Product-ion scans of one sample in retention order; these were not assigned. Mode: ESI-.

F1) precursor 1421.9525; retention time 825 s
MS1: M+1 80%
152.9952 96
227.2009 7
251.2008 4
253.2177 74
255.2315 5
277.2178 65
279.2334 100
281.2495 42
389.2075 13
413.2080 14
415.2261 16
431.2203 7
433.2353 6
669.4554 12
671.4712 4
693.4561 6
695.4669 5

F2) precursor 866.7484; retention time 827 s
60.9525 20
63.9254 7
71.0128 48
86.9887 7
87.1132 7
89.0235 100
101.0235 48
113.0236 27
119.0343 23
179.0551 10
232.1316 8
306.1989 8
518.3802 7
555.4368 8
625.9954 8
708.5601 23
771.3173 8
827.6976 9

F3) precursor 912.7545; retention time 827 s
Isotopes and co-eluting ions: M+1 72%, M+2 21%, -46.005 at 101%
71.0128 41
89.0179 16
89.0232 100
100.0864 14
101.0234 50
110.8928 13
113.0231 22
423.4255 19
429.3489 18
702.4346 31
704.6926 15
729.5177 16

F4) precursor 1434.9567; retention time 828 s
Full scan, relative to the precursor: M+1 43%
152.9956 90
163.1020 10
214.9775 56
215.0043 100
239.7724 10
265.2167 13
267.2314 27
277.2176 67
278.2184 18
279.2350 48
280.2353 15
281.2473 22
312.0482 11
379.7744 10
413.2097 19
635.2261 11
832.3107 10
864.6600 10

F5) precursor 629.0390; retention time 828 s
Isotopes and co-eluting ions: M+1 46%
60.9543 2
138.0937 1
481.0095 1
609.0342 2
629.0394 100

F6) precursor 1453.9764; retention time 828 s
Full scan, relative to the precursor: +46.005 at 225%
152.9953 49
238.9695 19
277.1868 8
277.2175 84
279.2334 100
281.2492 62
282.2496 7
294.9962 11
413.2093 12
702.4317 9
702.5464 7
817.6681 7
835.4470 9
837.4734 39
839.4868 9
1453.9767 29

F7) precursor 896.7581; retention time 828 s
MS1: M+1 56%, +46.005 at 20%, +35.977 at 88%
71.0127 42
89.0236 100
101.0235 59
113.0238 38
119.0344 40
137.9315 20
208.1581 22
372.0270 24
701.7589 30

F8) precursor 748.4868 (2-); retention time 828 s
152.9952 55
277.2178 36
278.2206 9
279.2334 100
280.2368 14
281.2491 74
282.2524 13
283.2619 13
284.2697 11
303.2313 8
305.2498 20
307.2651 8
327.2336 10
329.2462 5
413.2088 5
415.2263 9

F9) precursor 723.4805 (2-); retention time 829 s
152.9952 30
277.2178 71
278.2210 9
279.2335 100
280.2370 11
281.2491 90
282.2528 10
413.2094 9
415.2256 10

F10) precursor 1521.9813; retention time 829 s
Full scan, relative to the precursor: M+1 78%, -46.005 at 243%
152.9953 98
255.2315 8
277.2176 52
279.2338 100
280.2346 7
281.2487 37
303.2322 11
305.2471 21
327.2312 13
413.2088 12
415.2258 28
702.9958 10
721.4818 6
1191.8330 6
1275.5140 6
1322.8250 6
1372.0969 6
1388.6274 7

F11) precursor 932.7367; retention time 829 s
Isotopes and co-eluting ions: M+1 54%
215.9795 18
220.0864 19
227.9916 15
241.2166 26
255.2333 100
409.4033 26
443.2979 18
702.9816 16
733.7619 22

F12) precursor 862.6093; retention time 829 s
60.9479 87
60.9508 47
70.9627 39
213.0130 55
299.8903 42
703.2052 100
760.1553 43

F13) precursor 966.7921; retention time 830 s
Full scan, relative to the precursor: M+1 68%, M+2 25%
78.9581 10
281.2490 100
703.1689 7
966.7816 4

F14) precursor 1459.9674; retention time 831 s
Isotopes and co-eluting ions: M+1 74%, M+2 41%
109.8497 9
118.9731 8
152.9952 100
170.1350 10
196.2085 8
201.8602 10
212.1320 9
241.2141 13
267.2305 33
277.2176 72
279.2330 71
281.2465 26
305.2491 11
358.0202 11
432.9376 9
710.3007 40

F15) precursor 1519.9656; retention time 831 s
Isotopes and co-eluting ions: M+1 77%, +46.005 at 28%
116.6068 5
150.3893 6
152.9951 43
206.2235 6
254.9430 10
277.2183 29
279.2335 100
281.2493 32
296.2868 5
301.7081 26
415.2242 13
710.3762 10
765.6985 6
1519.9832 10

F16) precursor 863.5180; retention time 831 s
60.9468 100
213.0152 74
309.3425 55
435.0247 71
522.0336 53
702.3932 90
724.1763 57

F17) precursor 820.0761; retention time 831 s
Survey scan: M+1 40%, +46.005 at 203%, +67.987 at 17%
60.9442 36
163.0996 17
170.0228 13
269.2497 32
281.2514 15
388.8740 15
702.3558 23
820.0735 100

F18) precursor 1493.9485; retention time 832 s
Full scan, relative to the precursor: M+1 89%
152.9950 100
170.1705 14
177.1149 13
212.0753 11
253.2142 15
263.3056 12
269.8446 13
277.2177 88
279.2341 83
281.2464 30
413.2083 26
709.5042 19

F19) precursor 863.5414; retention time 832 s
76.0918 24
213.0142 30
218.1223 24
218.9527 100
361.3298 24
388.4434 23
448.3025 27
621.1205 32
713.2252 26

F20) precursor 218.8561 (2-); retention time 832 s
54.3007 14
56.7982 13
60.5979 21
110.5686 14
142.8983 17
154.9923 18
158.8922 32
159.8923 15
170.9870 46
174.9896 100
178.9922 59
190.9919 34
198.9818 48
199.0002 76
199.0171 19
201.8347 18

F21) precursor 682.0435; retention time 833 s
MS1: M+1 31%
60.9470 7
60.9502 5
143.0106 27
213.0144 39
239.0112 4
453.0336 100
650.0436 7
682.0421 47

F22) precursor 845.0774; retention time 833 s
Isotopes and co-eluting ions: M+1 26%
60.9456 96
78.9578 34
152.9952 37
171.0385 35
217.1070 38
400.2562 48
687.4624 37
702.0331 74
845.0710 100

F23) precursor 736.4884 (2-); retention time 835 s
152.9953 35
253.2163 5
255.2310 5
277.2178 68
278.2229 10
279.2335 100
280.2373 13
281.2492 80
282.2535 11
303.2296 6
305.2493 46
306.2497 6
307.2654 24
309.2782 5
413.2092 7
415.2271 10

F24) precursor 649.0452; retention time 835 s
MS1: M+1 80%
50.0792 1
60.9498 3
149.9964 1
210.9656 1
213.0142 4
296.7864 1
347.0089 1
367.0176 3
387.0230 2
434.0297 1
435.0231 21
521.0308 2
542.5488 1
580.0514 2
629.0422 3
649.0460 100

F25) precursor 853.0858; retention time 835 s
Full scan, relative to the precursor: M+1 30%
60.9026 18
147.9993 6
213.0144 19
215.1239 100
743.7687 8
853.0853 88

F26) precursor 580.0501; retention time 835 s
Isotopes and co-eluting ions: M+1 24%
60.9508 1
60.9536 1
93.0820 1
193.0100 1
271.7753 1
292.2130 1
367.0355 9
432.0211 1
491.0422 1
511.0495 1
559.0389 2
560.0430 2
580.0502 100

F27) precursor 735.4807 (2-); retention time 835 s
152.9953 55
253.2173 22
255.2335 27
277.2179 80
278.2200 11
279.2333 100
280.2370 12
281.2491 92
282.2525 11
303.2328 11
305.2495 32
307.2607 8
327.2296 8
413.2074 9
415.2230 8
417.2405 6

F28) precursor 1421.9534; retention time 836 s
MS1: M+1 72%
152.9953 100
233.1896 9
253.2161 78
255.2305 19
277.2177 78
279.2337 82
281.2490 41
286.1066 9
301.7162 18
301.7732 9
368.8407 10
389.2074 15
413.2094 16
415.2258 15
417.2388 10
669.4528 10
708.2589 17
743.4372 9

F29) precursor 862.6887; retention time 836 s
60.9475 46
60.9504 82
703.1322 100

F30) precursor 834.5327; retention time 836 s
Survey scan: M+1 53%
60.9457 24
78.9579 33
152.9953 54
283.2656 100
327.2344 20
419.2577 22
419.4422 8
603.6230 8
702.0087 13

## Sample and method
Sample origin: Danio rerio
Mass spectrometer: Thermo Q Exactive HF-X Orbitrap
This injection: method: reversed phase C18, positive/negative switching, lipidomics; material: muscle; time: 4 weeks; genotype: wild type; chromatography: Reversed phase; ACQUITY UPLC BEH C18 (100 x 2.1mm,1.7um)
Project: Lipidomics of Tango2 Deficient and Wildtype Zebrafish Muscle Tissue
